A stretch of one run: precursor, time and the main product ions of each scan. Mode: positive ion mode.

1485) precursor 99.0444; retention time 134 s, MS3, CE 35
mz=51.1279 int=100
mz=62.4328 int=75
mz=69.0576 int=77

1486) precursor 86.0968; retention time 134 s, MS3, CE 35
mz=62.3346 int=22
mz=69.0701 int=23
mz=86.0966 int=100

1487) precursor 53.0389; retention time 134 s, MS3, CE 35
mz=51.5291 int=92
mz=53.0385 int=100

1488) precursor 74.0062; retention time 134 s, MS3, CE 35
mz=50.7024 int=92
mz=51.0168 int=77
mz=54.6078 int=70
mz=54.8053 int=81
mz=55.3017 int=78
mz=55.9207 int=74
mz=56.0737 int=86
mz=57.5556 int=84
mz=59.1172 int=88
mz=59.2996 int=84
mz=59.5604 int=79
mz=61.7448 int=86
mz=64.1476 int=77
mz=66.0455 int=95
mz=66.2557 int=93
mz=69.5041 int=79
mz=74.0056 int=100

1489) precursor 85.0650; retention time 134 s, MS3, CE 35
mz=60.9686 int=81
mz=62.9516 int=87
mz=69.0332 int=100
mz=69.2206 int=91
mz=69.5968 int=93
mz=69.6709 int=82
mz=71.7336 int=89

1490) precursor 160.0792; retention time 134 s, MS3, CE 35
mz=128.8024 int=89
mz=148.1841 int=100

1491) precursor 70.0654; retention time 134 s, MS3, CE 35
mz=67.4980 int=5
mz=68.0497 int=6
mz=70.0654 int=100

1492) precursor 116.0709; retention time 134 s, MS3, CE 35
mz=87.7924 int=100

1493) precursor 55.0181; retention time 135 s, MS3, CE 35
mz=50.6374 int=86
mz=50.6705 int=98
mz=51.5684 int=100

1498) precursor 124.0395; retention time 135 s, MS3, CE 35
mz=53.0388 int=4
mz=54.1310 int=3
mz=78.0338 int=29
mz=80.0499 int=51
mz=96.0446 int=12
mz=124.0394 int=100

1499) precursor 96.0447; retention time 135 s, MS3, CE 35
mz=64.9579 int=3
mz=68.0497 int=11
mz=78.0342 int=17
mz=96.0446 int=100

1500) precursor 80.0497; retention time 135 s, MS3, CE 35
mz=53.0390 int=14
mz=67.6249 int=2
mz=80.0497 int=100

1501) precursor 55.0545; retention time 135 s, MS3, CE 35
mz=53.1820 int=100

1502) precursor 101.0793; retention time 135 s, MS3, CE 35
mz=59.4749 int=76
mz=63.7108 int=68
mz=91.3254 int=79
mz=101.0791 int=100

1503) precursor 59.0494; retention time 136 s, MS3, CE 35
mz=51.0928 int=78
mz=53.6354 int=85
mz=53.7265 int=98
mz=55.0256 int=78
mz=56.0757 int=90
mz=56.9805 int=100

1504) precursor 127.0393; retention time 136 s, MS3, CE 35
mz=53.0386 int=12
mz=92.0818 int=2
mz=108.7996 int=2
mz=109.0283 int=8
mz=127.0388 int=100

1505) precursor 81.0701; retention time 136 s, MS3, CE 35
mz=53.0388 int=100
mz=54.8540 int=12
mz=79.0548 int=60
mz=81.0700 int=64

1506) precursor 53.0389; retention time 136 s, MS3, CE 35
mz=50.3697 int=21
mz=51.0233 int=100
mz=53.0387 int=62

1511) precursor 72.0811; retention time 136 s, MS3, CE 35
mz=55.0546 int=9
mz=56.0498 int=10
mz=57.0576 int=17
mz=58.1680 int=2
mz=70.0654 int=19
mz=72.0810 int=100

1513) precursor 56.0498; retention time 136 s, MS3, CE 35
mz=53.4626 int=21
mz=56.0498 int=100

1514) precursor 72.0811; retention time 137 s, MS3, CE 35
mz=53.0391 int=7
mz=55.0545 int=100
mz=56.0499 int=18
mz=57.0576 int=68
mz=72.0810 int=23

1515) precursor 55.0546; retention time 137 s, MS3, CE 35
mz=50.3542 int=38
mz=50.7275 int=50
mz=50.7332 int=34
mz=50.7838 int=38
mz=51.4916 int=44
mz=51.9240 int=37
mz=53.2937 int=42
mz=53.4900 int=43
mz=55.0548 int=100

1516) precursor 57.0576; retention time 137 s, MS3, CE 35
mz=52.8377 int=66
mz=55.0545 int=100
mz=55.3149 int=59
mz=57.0578 int=76

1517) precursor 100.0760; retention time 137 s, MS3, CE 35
mz=55.0545 int=12
mz=56.0497 int=65
mz=57.0335 int=3
mz=72.0814 int=7
mz=82.0654 int=10
mz=100.0760 int=100

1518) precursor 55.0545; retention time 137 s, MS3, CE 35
mz=53.0395 int=100

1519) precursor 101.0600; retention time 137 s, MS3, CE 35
mz=55.0545 int=100
mz=56.0497 int=89
mz=59.0497 int=18
mz=72.0807 int=5
mz=82.0657 int=15
mz=83.0497 int=3
mz=86.3636 int=4

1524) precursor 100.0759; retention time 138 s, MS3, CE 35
mz=55.0545 int=10
mz=56.0498 int=48
mz=57.2891 int=4
mz=61.8889 int=4
mz=82.0656 int=9
mz=100.0759 int=100

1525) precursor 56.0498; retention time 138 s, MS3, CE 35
mz=56.0497 int=100

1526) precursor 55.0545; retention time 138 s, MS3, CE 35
mz=50.4157 int=100
mz=53.2094 int=85
mz=53.3171 int=84

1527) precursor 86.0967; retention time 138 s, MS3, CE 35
mz=50.2679 int=72
mz=51.3635 int=70
mz=53.3103 int=74
mz=53.6654 int=69
mz=56.2787 int=72
mz=56.4297 int=79
mz=58.8234 int=72
mz=59.4514 int=70
mz=61.1021 int=71
mz=61.1126 int=72
mz=62.2921 int=72
mz=64.1783 int=64
mz=67.5507 int=100
mz=71.0419 int=76
mz=75.4611 int=74
mz=77.3307 int=74
mz=79.8554 int=76

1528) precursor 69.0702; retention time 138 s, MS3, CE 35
mz=51.2413 int=91
mz=57.7025 int=100
mz=61.5692 int=94

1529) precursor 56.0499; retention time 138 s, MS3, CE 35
mz=51.8364 int=79
mz=53.2647 int=100
mz=53.9051 int=94

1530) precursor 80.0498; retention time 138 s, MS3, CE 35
mz=52.8314 int=2
mz=53.0390 int=16
mz=68.2775 int=3
mz=80.0497 int=100

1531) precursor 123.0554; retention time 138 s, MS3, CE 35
mz=80.0493 int=81
mz=123.0562 int=100

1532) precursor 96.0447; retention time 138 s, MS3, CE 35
mz=51.0233 int=11
mz=52.7628 int=11
mz=60.5254 int=14
mz=68.0496 int=14
mz=78.0341 int=37
mz=96.0444 int=100

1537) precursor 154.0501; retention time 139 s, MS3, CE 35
mz=54.9182 int=12
mz=75.6253 int=11
mz=95.0857 int=35
mz=100.2824 int=12
mz=102.4031 int=12
mz=108.0449 int=18
mz=110.0602 int=15
mz=111.4915 int=10
mz=148.1819 int=19
mz=154.0503 int=100

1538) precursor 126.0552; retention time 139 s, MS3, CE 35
mz=103.2052 int=14
mz=126.0552 int=100

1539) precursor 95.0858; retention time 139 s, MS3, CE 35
mz=51.9454 int=37
mz=55.0546 int=83
mz=67.0545 int=100
mz=68.0495 int=56
mz=91.4357 int=38

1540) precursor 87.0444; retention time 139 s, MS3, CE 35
mz=53.9272 int=100
mz=55.3725 int=90

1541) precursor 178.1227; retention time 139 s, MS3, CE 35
mz=71.0488 int=6
mz=107.0732 int=17
mz=108.0807 int=10
mz=132.0796 int=24
mz=133.0893 int=13
mz=148.1762 int=8
mz=178.1225 int=100

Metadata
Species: Homo sapiens
Mass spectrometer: Thermo Fusion Tribrid Orbitrap
Material: feces
Extract: 80% methanol with 0.1% formic acid
This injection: treatment: defined diet; chromatography: Reversed phase; BEH C18 column (2.1 × 100 mm, 1.7 µm particle size; )
Title: Global profiling for human feces
